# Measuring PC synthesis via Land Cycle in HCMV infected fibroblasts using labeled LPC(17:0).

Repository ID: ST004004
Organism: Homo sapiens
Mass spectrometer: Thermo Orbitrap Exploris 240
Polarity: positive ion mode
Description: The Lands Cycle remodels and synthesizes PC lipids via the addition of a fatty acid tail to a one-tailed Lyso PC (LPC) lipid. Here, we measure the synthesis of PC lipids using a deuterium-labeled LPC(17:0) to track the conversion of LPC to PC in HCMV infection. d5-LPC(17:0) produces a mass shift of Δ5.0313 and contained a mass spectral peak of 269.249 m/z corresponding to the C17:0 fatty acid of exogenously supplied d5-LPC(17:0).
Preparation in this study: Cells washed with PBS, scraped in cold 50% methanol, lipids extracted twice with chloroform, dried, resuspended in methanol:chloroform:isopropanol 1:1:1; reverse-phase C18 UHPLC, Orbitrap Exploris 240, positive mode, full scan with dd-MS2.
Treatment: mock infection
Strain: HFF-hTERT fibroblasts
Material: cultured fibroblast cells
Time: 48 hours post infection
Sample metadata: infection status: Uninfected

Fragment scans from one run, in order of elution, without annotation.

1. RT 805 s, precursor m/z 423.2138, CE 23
423.2141 : 1.00 | 297.0954 : 0.01 | 237.1820 : 0.01 | 172.1489 : 0.01 | 142.0612 : 0.01 | 107.1018 : 0.01 | 105.0321 : 0.01 | 93.1128 : 0.01 | 89.0597 : 0.04 | 84.9426 : 0.01 | 73.0856 : 0.01 | 55.0061 : 0.01

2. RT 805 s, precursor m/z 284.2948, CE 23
284.2945 : 1.00

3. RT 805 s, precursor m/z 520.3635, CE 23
480.4214 : 1.00 | 423.7735 : 0.99 | 390.2440 : 0.93 | 280.3060 : 0.89 | 244.2434 : 0.96 | 215.8408 : 0.89 | 155.8704 : 0.88 | 85.1020 : 0.98 | 66.0723 : 0.98

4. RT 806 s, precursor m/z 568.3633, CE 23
483.2730 : 1.00 | 340.4349 : 0.50 | 327.0045 : 0.52 | 173.2983 : 0.55 | 151.7564 : 0.51 | 80.3489 : 0.56 | 79.8608 : 0.46

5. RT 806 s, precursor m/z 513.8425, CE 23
497.3655 : 1.00 | 479.7089 : 0.72 | 451.4738 : 0.76 | 383.8301 : 0.76 | 271.7556 : 0.75 | 215.2010 : 0.85 | 171.0810 : 0.69 | 89.0597 : 0.75 | 74.0331 : 0.72

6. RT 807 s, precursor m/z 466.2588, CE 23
405.7954 : 0.96 | 307.8783 : 0.99 | 256.0123 : 1.00 | 140.8395 : 0.95 | 56.0874 : 0.93

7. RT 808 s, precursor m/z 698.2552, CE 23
537.4870 : 0.38 | 509.4563 : 0.46 | 452.7963 : 0.18 | 424.3599 : 0.20 | 397.3313 : 0.30 | 369.1213 : 0.27 | 331.1644 : 0.18 | 327.9281 : 0.20 | 327.0256 : 0.19 | 315.2085 : 0.19 | 300.0717 : 0.18 | 295.1031 : 0.51 | 249.2530 : 0.21 | 239.0953 : 0.42 | 221.0848 : 0.38 | 102.1278 : 1.00 | 85.0216 : 0.18 | 79.0500 : 0.18

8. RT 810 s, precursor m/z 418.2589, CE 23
373.2388 : 0.86 | 273.3003 : 0.89 | 267.1373 : 1.00 | 177.9696 : 1.00 | 88.0905 : 0.87 | 69.9992 : 0.95

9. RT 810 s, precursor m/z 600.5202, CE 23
449.1584 : 1.00 | 315.9410 : 0.92 | 106.0028 : 0.92 | 89.0592 : 0.90 | 84.0787 : 0.96 | 81.9346 : 0.86

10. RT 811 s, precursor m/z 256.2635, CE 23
256.2634 : 1.00 | 256.1858 : 0.01

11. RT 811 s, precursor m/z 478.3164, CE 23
423.6557 : 1.00 | 243.8155 : 0.91 | 194.8507 : 0.91 | 155.1220 : 0.91

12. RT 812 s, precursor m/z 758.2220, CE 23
758.2250 : 0.07 | 627.6469 : 0.04 | 503.1075 : 0.58 | 429.0888 : 0.62 | 415.0366 : 0.38 | 369.1221 : 0.06 | 359.0289 : 0.34 | 355.0699 : 0.41 | 341.0186 : 0.09 | 299.0618 : 1.00 | 295.1035 : 0.05 | 281.0512 : 0.40 | 239.0951 : 0.14 | 225.0426 : 0.08 | 221.0843 : 0.16 | 184.0736 : 0.11 | 167.0560 : 0.06 | 149.0451 : 0.11

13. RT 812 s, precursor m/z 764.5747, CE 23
679.6484 : 0.05 | 663.4510 : 0.23 | 607.3913 : 0.14 | 384.1462 : 0.05 | 344.8322 : 0.05 | 320.2388 : 0.05 | 222.9309 : 0.04 | 178.8440 : 0.05 | 144.0023 : 0.04 | 102.1277 : 1.00

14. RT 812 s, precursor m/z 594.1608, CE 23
577.1337 : 1.00 | 310.3082 : 0.50 | 136.9640 : 0.50 | 101.9633 : 0.48

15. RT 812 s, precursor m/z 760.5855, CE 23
505.1058 : 0.68 | 504.1083 : 0.27 | 431.0867 : 0.65 | 430.0896 : 0.30 | 429.0882 : 0.35 | 417.0351 : 0.43 | 415.0381 : 0.30 | 361.0274 : 0.28 | 359.0291 : 0.25 | 356.0718 : 0.32 | 355.0703 : 0.44 | 301.0574 : 0.47 | 300.0625 : 0.45 | 299.0618 : 0.96 | 281.0513 : 0.37 | 239.0950 : 0.34 | 184.0732 : 1.00 | 167.0556 : 0.23

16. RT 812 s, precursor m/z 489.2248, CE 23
489.2251 : 1.00 | 451.9718 : 0.01 | 433.2502 : 0.02 | 418.9946 : 0.01 | 377.1881 : 0.02 | 343.0394 : 0.01 | 228.0079 : 0.01 | 202.0603 : 0.01

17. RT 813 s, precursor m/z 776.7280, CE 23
694.4353 : 0.51 | 521.9177 : 0.46 | 369.3513 : 1.00 | 261.8396 : 0.39 | 184.0737 : 0.47 | 139.9012 : 0.45 | 130.1219 : 0.48 | 127.1053 : 0.42 | 111.8761 : 0.50

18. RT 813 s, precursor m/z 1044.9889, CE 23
766.3896 : 0.54 | 320.1734 : 0.57 | 202.0886 : 1.00 | 167.5918 : 0.63 | 144.6636 : 0.54 | 143.2089 : 0.53 | 136.7189 : 0.60 | 135.6586 : 0.52 | 115.3466 : 0.51

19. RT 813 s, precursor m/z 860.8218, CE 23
526.6098 : 0.20 | 338.2727 : 0.19 | 244.9599 : 0.17 | 147.9396 : 0.20 | 112.1248 : 0.20 | 111.8485 : 0.18 | 105.0042 : 0.20 | 102.1275 : 1.00

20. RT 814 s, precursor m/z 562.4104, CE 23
231.1084 : 0.96 | 213.7955 : 1.00 | 194.7804 : 0.83 | 134.1125 : 0.85

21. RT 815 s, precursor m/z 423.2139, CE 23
423.2139 : 1.00 | 381.0063 : 0.01 | 366.1978 : 0.02 | 332.1008 : 0.01 | 279.0395 : 0.01 | 205.9874 : 0.01 | 205.0409 : 0.02 | 133.0860 : 0.01 | 89.0598 : 0.02 | 51.0191 : 0.01

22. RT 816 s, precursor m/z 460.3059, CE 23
338.9763 : 0.87 | 304.0018 : 0.82 | 281.8830 : 1.00 | 124.7980 : 0.83 | 106.1989 : 0.99 | 99.4590 : 0.93 | 50.4132 : 1.00

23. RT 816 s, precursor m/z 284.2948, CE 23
284.2946 : 1.00

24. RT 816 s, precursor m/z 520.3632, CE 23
299.5818 : 0.99 | 288.1558 : 0.96 | 219.0438 : 1.00 | 201.3991 : 0.86 | 127.6861 : 0.86 | 83.4899 : 0.98 | 83.0455 : 0.84 | 70.8608 : 0.85 | 64.5993 : 0.90 | 57.1332 : 0.94

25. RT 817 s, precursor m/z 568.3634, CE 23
483.2740 : 1.00 | 332.2934 : 0.45 | 283.2542 : 0.41 | 281.1361 : 0.41 | 195.7977 : 0.44 | 162.0552 : 0.39 | 156.9864 : 0.39 | 137.9808 : 0.38 | 125.0744 : 0.44

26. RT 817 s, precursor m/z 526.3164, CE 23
441.2253 : 1.00 | 327.2017 : 0.76 | 287.7627 : 0.24 | 284.7820 : 0.23 | 274.2549 : 0.27 | 273.8026 : 0.25 | 230.2339 : 0.24 | 133.0863 : 0.35 | 125.9314 : 0.29 | 103.0520 : 0.25 | 60.0658 : 0.28

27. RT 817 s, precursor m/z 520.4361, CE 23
457.8772 : 0.93 | 443.7587 : 0.95 | 370.3882 : 0.98 | 317.0360 : 1.00 | 288.1526 : 0.98 | 167.1402 : 1.00

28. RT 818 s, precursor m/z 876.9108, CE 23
604.5408 : 0.11 | 603.5334 : 0.56 | 579.5322 : 0.11 | 578.5226 : 0.14 | 577.5182 : 0.93 | 576.5046 : 0.05 | 575.5026 : 0.12 | 394.7803 : 0.04 | 318.0422 : 0.03 | 288.0433 : 0.04 | 231.0053 : 0.04 | 184.9767 : 0.03 | 156.1242 : 0.04 | 102.1277 : 1.00

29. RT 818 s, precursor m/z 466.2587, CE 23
383.3744 : 1.00 | 266.2181 : 0.92 | 193.2364 : 0.89

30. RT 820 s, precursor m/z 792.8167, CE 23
466.4369 : 0.84 | 431.1372 : 1.00 | 274.7856 : 0.85 | 243.2359 : 0.89 | 132.1440 : 0.83 | 104.0904 : 0.77 | 94.0955 : 0.92

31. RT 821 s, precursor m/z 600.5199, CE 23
152.9803 : 0.79 | 123.9360 : 1.00 | 123.1547 : 0.81 | 89.0599 : 0.80

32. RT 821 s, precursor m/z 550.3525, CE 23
422.8238 : 0.90 | 331.8590 : 0.89 | 178.8170 : 0.90 | 163.8569 : 0.87 | 132.8649 : 0.94 | 101.9952 : 0.95 | 92.9670 : 1.00 | 85.9525 : 0.91 | 78.8843 : 0.90 | 73.9617 : 0.92

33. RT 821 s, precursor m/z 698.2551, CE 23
550.1679 : 0.16 | 537.4861 : 0.42 | 509.4550 : 0.49 | 453.3949 : 0.28 | 397.3321 : 0.21 | 393.1410 : 0.19 | 369.1213 : 0.35 | 348.1650 : 0.15 | 295.1033 : 0.49 | 239.0945 : 0.32 | 221.0847 : 0.33 | 166.1616 : 0.14 | 155.9222 : 0.15 | 102.1277 : 1.00 | 95.9749 : 0.19 | 84.0019 : 0.15

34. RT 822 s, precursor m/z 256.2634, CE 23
256.2633 : 1.00 | 256.1862 : 0.01

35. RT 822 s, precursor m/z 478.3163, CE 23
459.4083 : 0.91 | 394.0716 : 1.00 | 367.1761 : 0.90 | 227.2159 : 0.78 | 103.8917 : 0.80

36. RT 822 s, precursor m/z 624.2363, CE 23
544.7686 : 0.83 | 511.8724 : 0.88 | 423.5390 : 0.86 | 273.6682 : 0.82 | 164.8162 : 1.00 | 126.6464 : 0.99 | 115.4918 : 0.86 | 99.5413 : 0.99 | 80.4095 : 0.99 | 78.6087 : 0.91

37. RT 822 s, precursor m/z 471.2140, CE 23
471.2135 : 1.00 | 405.3226 : 0.04 | 306.9437 : 0.03 | 305.2749 : 0.03 | 237.1327 : 0.06 | 134.8923 : 0.03

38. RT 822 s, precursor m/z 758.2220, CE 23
693.6230 : 0.04 | 503.1078 : 0.55 | 429.0886 : 0.70 | 415.0369 : 0.37 | 390.3432 : 0.06 | 389.3389 : 0.24 | 359.0286 : 0.36 | 355.0701 : 0.42 | 341.0189 : 0.15 | 299.0618 : 1.00 | 295.1038 : 0.05 | 281.0509 : 0.40 | 239.0950 : 0.22 | 225.0430 : 0.14 | 221.0846 : 0.18 | 184.0737 : 0.09 | 167.0552 : 0.10 | 149.0448 : 0.12

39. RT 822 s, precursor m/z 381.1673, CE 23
381.1673 : 1.00 | 90.0694 : 0.01

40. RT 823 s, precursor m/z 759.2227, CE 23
504.1076 : 0.61 | 503.1088 : 0.34 | 430.0889 : 0.61 | 429.0896 : 0.41 | 416.0375 : 0.40 | 415.0378 : 0.39 | 390.3425 : 0.27 | 389.3406 : 0.22 | 360.0297 : 0.26 | 359.0288 : 0.34 | 356.0688 : 0.39 | 355.0706 : 0.25 | 300.0625 : 0.57 | 299.0614 : 1.00 | 281.0508 : 0.40 | 239.0954 : 0.23 | 221.0842 : 0.18 | 184.0735 : 0.21

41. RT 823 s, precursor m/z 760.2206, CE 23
505.1057 : 0.51 | 504.1094 : 0.20 | 503.1089 : 0.22 | 431.0872 : 0.35 | 430.0900 : 0.21 | 429.0886 : 0.30 | 417.0372 : 0.29 | 415.0374 : 0.28 | 390.3425 : 0.18 | 361.0274 : 0.17 | 357.0687 : 0.29 | 355.0706 : 0.29 | 301.0597 : 0.34 | 300.0633 : 0.28 | 299.0616 : 1.00 | 281.0514 : 0.29 | 239.0950 : 0.16 | 184.0734 : 0.73

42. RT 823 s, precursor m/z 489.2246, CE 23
489.2251 : 1.00 | 460.9022 : 0.01 | 433.2505 : 0.03 | 426.7331 : 0.01 | 418.9938 : 0.02 | 403.6877 : 0.01 | 377.1881 : 0.01 | 362.7344 : 0.01 | 332.7537 : 0.01 | 218.9402 : 0.01 | 200.9483 : 0.01 | 116.0617 : 0.01 | 91.1218 : 0.01 | 84.8734 : 0.01

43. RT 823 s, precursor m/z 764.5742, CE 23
663.4518 : 0.25 | 655.7817 : 0.05 | 607.3914 : 0.09 | 603.0826 : 0.04 | 513.6705 : 0.04 | 406.4093 : 0.04 | 256.2411 : 0.04 | 244.1660 : 0.05 | 102.1277 : 1.00

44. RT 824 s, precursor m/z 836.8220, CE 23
357.0681 : 0.43 | 356.0708 : 0.25 | 336.3123 : 0.24 | 306.6855 : 0.22 | 251.0994 : 0.22 | 102.1280 : 1.00

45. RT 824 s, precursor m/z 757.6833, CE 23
757.6829 : 1.00 | 625.5667 : 0.01 | 503.1077 : 0.11 | 429.0887 : 0.14 | 415.0368 : 0.09 | 389.3393 : 0.18 | 359.0285 : 0.06 | 355.0699 : 0.09 | 341.0182 : 0.02 | 299.0619 : 0.20 | 295.1030 : 0.02 | 281.0516 : 0.05 | 239.0951 : 0.04 | 225.0430 : 0.01 | 221.0848 : 0.03 | 200.8456 : 0.01 | 167.0557 : 0.01 | 149.0446 : 0.02

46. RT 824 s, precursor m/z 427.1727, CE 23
427.1725 : 1.00 | 263.8585 : 0.02 | 243.1864 : 0.02 | 238.9011 : 0.02 | 215.8121 : 0.02 | 161.1320 : 0.02 | 83.9609 : 0.02 | 64.9233 : 0.02

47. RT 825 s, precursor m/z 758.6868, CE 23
758.6866 : 1.00 | 504.1074 : 0.10 | 503.1073 : 0.23 | 430.0878 : 0.10 | 429.0882 : 0.32 | 415.0366 : 0.21 | 390.3427 : 0.07 | 389.3398 : 0.13 | 359.0287 : 0.20 | 355.0700 : 0.26 | 341.0171 : 0.09 | 300.0621 : 0.08 | 299.0618 : 0.53 | 281.0505 : 0.14 | 239.0945 : 0.10 | 225.0427 : 0.08 | 221.0848 : 0.12 | 167.0551 : 0.08

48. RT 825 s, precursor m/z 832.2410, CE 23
593.1957 : 0.06 | 429.0894 : 0.18 | 415.0361 : 0.12 | 359.0275 : 0.09 | 355.0703 : 1.00 | 347.2246 : 0.06 | 299.0622 : 0.29 | 295.1043 : 0.06 | 281.0522 : 0.11 | 266.0358 : 0.06 | 260.8506 : 0.06 | 239.0950 : 0.17 | 221.0845 : 0.10 | 201.7703 : 0.05

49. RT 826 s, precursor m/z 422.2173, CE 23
395.3816 : 0.93 | 321.3814 : 0.93 | 112.0070 : 0.92 | 91.9714 : 1.00

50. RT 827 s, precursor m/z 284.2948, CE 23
284.2946 : 1.00

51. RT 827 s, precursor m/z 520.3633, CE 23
162.8739 : 0.96 | 131.1284 : 0.88 | 123.8889 : 1.00 | 93.9605 : 0.90

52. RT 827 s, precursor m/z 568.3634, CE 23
483.2704 : 1.00 | 393.1631 : 0.72 | 371.7288 : 0.78 | 337.4004 : 0.87 | 224.8981 : 0.71 | 101.8770 : 0.80 | 76.9662 : 0.71 | 66.9143 : 0.80

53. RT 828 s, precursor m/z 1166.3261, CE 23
1002.8524 : 0.14 | 503.1075 : 0.18 | 429.0891 : 0.40 | 371.1010 : 0.34 | 357.0698 : 0.19 | 356.0712 : 0.34 | 355.0698 : 1.00 | 300.0624 : 0.15 | 299.0629 : 0.30 | 281.0523 : 0.15 | 239.0944 : 0.35 | 225.0428 : 0.18 | 221.0847 : 0.22 | 202.0888 : 0.22

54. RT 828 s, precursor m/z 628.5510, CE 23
528.2822 : 0.85 | 509.2463 : 0.93 | 478.2979 : 0.89 | 385.2354 : 0.97 | 293.0640 : 1.00 | 214.8463 : 0.90 | 161.1146 : 0.91

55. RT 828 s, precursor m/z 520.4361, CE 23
416.8375 : 1.00 | 383.0506 : 0.76 | 325.1249 : 0.72 | 239.0321 : 0.82 | 161.7999 : 0.78 | 153.1505 : 0.70 | 85.8750 : 0.71 | 65.8835 : 0.74 | 57.9821 : 0.75

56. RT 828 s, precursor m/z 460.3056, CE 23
411.9446 : 0.95 | 374.3693 : 1.00 | 103.8681 : 0.94 | 83.8657 : 0.96

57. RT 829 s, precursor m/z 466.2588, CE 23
374.9830 : 1.00 | 205.5473 : 0.88 | 200.6158 : 0.89 | 160.7168 : 0.81 | 157.6379 : 0.82 | 116.7689 : 0.76 | 110.5470 : 0.87 | 66.6957 : 0.89 | 64.5131 : 0.82 | 62.5779 : 0.87

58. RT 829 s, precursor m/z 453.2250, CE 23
453.2240 : 1.00 | 356.3452 : 0.04 | 211.2043 : 0.04 | 183.1745 : 0.06 | 155.1430 : 0.05 | 133.0859 : 0.05 | 81.0698 : 0.07 | 57.0699 : 0.10

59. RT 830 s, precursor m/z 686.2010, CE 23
686.2005 : 0.15 | 431.0871 : 1.00 | 430.0893 : 0.43 | 429.0872 : 0.48 | 361.0268 : 0.16 | 360.0290 : 0.10 | 359.0287 : 0.22 | 357.0667 : 0.32 | 356.0699 : 0.15 | 355.0700 : 0.35 | 343.0157 : 0.06 | 341.0196 : 0.07 | 301.0571 : 0.06 | 299.0629 : 0.10 | 295.1031 : 0.09 | 239.0951 : 0.08 | 225.0430 : 0.12 | 221.0851 : 0.07

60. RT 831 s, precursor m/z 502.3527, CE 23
415.0378 : 0.99 | 299.0619 : 1.00 | 281.0518 : 0.40 | 116.0023 : 0.36 | 88.0319 : 0.36 | 86.9193 : 0.35 | 84.1020 : 0.34 | 69.0839 : 0.38 | 57.9418 : 0.34

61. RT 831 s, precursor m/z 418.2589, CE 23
418.2598 : 1.00 | 388.4082 : 0.83 | 280.8501 : 0.73 | 193.8992 : 0.74 | 122.0742 : 0.91 | 88.8843 : 0.84 | 52.0397 : 0.82

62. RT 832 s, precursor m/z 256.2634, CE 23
256.2633 : 1.00 | 256.1852 : 0.01

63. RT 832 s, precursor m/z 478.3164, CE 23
279.5657 : 0.97 | 169.2779 : 1.00 | 165.2779 : 0.84 | 146.7884 : 0.82 | 129.0387 : 0.82 | 83.5581 : 0.97 | 53.3026 : 0.83 | 50.9976 : 0.83

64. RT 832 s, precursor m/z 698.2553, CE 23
537.4887 : 0.35 | 509.4553 : 0.27 | 490.4196 : 0.17 | 481.4272 : 0.29 | 468.1140 : 0.20 | 440.1958 : 0.18 | 401.0641 : 0.19 | 397.3314 : 0.37 | 372.2387 : 0.20 | 369.1229 : 0.41 | 295.1029 : 0.47 | 239.0952 : 0.46 | 221.0843 : 0.30 | 102.1275 : 1.00

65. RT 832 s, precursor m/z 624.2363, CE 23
303.9327 : 0.67 | 295.1035 : 1.00 | 263.9147 : 0.60 | 210.9456 : 0.62

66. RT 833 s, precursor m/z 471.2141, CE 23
471.2143 : 1.00 | 237.1332 : 0.06 | 85.9044 : 0.04 | 83.9194 : 0.03 | 64.9816 : 0.04

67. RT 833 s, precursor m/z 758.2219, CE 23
758.2219 : 0.08 | 503.1075 : 0.53 | 475.0046 : 0.06 | 429.0886 : 0.69 | 415.0365 : 0.43 | 369.1241 : 0.05 | 359.0287 : 0.46 | 355.0702 : 0.36 | 341.0183 : 0.13 | 299.0617 : 1.00 | 295.1037 : 0.07 | 281.0512 : 0.36 | 239.0951 : 0.20 | 225.0432 : 0.09 | 221.0851 : 0.13 | 184.0736 : 0.10 | 167.0556 : 0.09 | 149.0450 : 0.08

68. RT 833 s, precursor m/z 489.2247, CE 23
489.2251 : 1.00 | 460.9576 : 0.01 | 433.2519 : 0.02 | 377.1875 : 0.02 | 120.9921 : 0.01 | 74.0825 : 0.01

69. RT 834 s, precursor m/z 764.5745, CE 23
764.5679 : 0.04 | 678.6139 : 0.04 | 663.4532 : 0.22 | 607.3930 : 0.13 | 522.3268 : 0.04 | 290.2310 : 0.03 | 237.2480 : 0.03 | 184.0737 : 0.04 | 147.1553 : 0.03 | 102.1277 : 1.00 | 85.1013 : 0.04

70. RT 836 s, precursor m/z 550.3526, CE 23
506.9712 : 0.79 | 485.5606 : 0.77 | 428.9689 : 0.81 | 292.3113 : 0.73 | 250.0249 : 0.78 | 223.8659 : 1.00 | 71.0582 : 0.76

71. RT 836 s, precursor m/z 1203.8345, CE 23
670.0292 : 0.10 | 571.8910 : 0.10 | 503.1042 : 0.13 | 431.0916 : 0.20 | 430.0904 : 0.21 | 429.0890 : 0.63 | 371.1017 : 0.16 | 356.0710 : 0.35 | 355.0700 : 1.00 | 313.1130 : 0.11 | 299.0624 : 0.43 | 295.1041 : 0.26 | 281.0517 : 0.18 | 269.8844 : 0.10 | 239.0958 : 0.25 | 225.0430 : 0.21 | 223.0642 : 0.21 | 221.0847 : 0.33

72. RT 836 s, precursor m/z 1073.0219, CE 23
727.2767 : 1.00 | 285.8468 : 0.76 | 242.0621 : 0.94 | 148.9866 : 0.76 | 146.1432 : 0.80

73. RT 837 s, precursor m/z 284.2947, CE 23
284.2946 : 1.00

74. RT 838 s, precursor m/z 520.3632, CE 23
494.3239 : 1.00 | 429.2053 : 0.79 | 264.9529 : 0.82 | 200.1875 : 0.93 | 155.0536 : 0.80 | 136.0457 : 0.93
